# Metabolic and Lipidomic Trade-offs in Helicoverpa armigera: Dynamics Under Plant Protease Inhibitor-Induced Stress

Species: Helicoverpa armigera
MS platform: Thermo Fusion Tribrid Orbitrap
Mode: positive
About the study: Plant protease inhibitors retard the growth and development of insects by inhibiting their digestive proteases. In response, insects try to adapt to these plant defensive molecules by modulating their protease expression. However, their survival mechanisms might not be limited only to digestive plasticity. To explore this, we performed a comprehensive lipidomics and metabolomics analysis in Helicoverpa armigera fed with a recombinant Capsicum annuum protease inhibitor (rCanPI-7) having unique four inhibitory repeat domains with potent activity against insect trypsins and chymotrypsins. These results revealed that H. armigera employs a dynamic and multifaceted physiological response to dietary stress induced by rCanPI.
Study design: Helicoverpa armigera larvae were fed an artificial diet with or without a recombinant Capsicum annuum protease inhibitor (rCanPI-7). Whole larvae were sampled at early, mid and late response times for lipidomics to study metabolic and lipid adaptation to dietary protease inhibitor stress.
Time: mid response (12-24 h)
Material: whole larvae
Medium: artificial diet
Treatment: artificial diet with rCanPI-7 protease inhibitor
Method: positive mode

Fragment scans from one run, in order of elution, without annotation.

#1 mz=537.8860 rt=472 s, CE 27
255.2301,0.043
228.2024,0.203
227.1991,1.000
199.1681,0.037
133.0851,0.035
95.0851,0.025
89.0593,0.033

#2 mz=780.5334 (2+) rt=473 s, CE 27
331.1725,0.027
287.1469,0.030
283.2609,0.049
256.2337,0.051
255.2301,0.754
243.1211,0.025
228.2025,0.042
227.1991,0.808
199.1682,0.043
184.0722,1.000
177.1112,0.062
173.5022,0.085
137.0589,0.024
133.0852,0.168
111.0435,0.021
95.0850,0.027
89.0593,0.136
87.0435,0.040

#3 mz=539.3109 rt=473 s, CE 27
228.2023,0.028
227.1991,0.226
142.9377,1.000

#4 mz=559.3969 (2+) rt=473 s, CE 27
255.2303,0.077
228.2024,0.053
227.1991,1.000
199.1680,0.070
173.5052,0.022
173.4957,0.027
133.0851,0.037
89.0594,0.030

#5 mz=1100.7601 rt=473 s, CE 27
255.2304,0.060
227.1990,1.000
199.1680,0.061

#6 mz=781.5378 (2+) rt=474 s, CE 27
375.1991,0.027
331.1732,0.027
283.2605,0.087
256.2336,0.304
255.2302,1.000
243.1210,0.031
228.2024,0.248
227.1991,0.998
199.1677,0.080
185.0753,0.100
184.0722,0.820
177.1111,0.047
173.5026,0.213
173.4935,0.042
137.0591,0.039
133.0853,0.206
89.0593,0.265
87.0435,0.042

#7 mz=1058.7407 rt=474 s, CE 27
406.7706,0.026
406.7437,0.022
255.2305,0.055
229.2053,0.090
228.2025,0.516
227.1991,1.000
199.1682,0.043
133.0852,0.021

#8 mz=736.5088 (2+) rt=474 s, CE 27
375.1990,0.034
331.1725,0.033
287.1471,0.033
256.2334,0.062
255.2301,0.952
243.1208,0.033
228.2024,0.052
227.1991,1.000
199.0952,0.044
177.1112,0.058
173.5018,0.118
155.0692,0.028
137.0587,0.027
133.0852,0.167
111.0433,0.027
95.0849,0.033
89.0593,0.151
87.0435,0.046

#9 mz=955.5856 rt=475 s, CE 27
955.5844,1.000
902.2441,0.008
761.6392,0.007
703.4129,0.011
689.0483,0.007
677.3984,0.011
636.4614,0.008
463.4203,0.007
405.7337,0.011
267.8930,0.006
238.9535,0.007
145.8103,0.008

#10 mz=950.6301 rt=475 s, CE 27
259.1675,1.000
203.1054,0.042

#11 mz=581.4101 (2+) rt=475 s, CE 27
540.3139,0.034
283.2615,0.191
255.2299,0.075
228.2025,0.053
227.1990,1.000
199.1682,0.070
173.4993,0.071
171.1370,0.141
142.9377,0.395
133.0850,0.033
95.0848,0.023
89.0591,0.036

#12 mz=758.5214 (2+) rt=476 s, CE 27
599.4914,0.024
331.1726,0.034
287.1472,0.030
283.2609,0.057
256.2342,0.048
255.2301,1.000
243.1213,0.026
228.2021,0.050
227.1991,0.969
199.1680,0.050
184.0722,0.750
177.1109,0.063
173.5050,0.043
173.4953,0.035
133.0852,0.205
95.0850,0.033
89.0593,0.170
87.0436,0.044
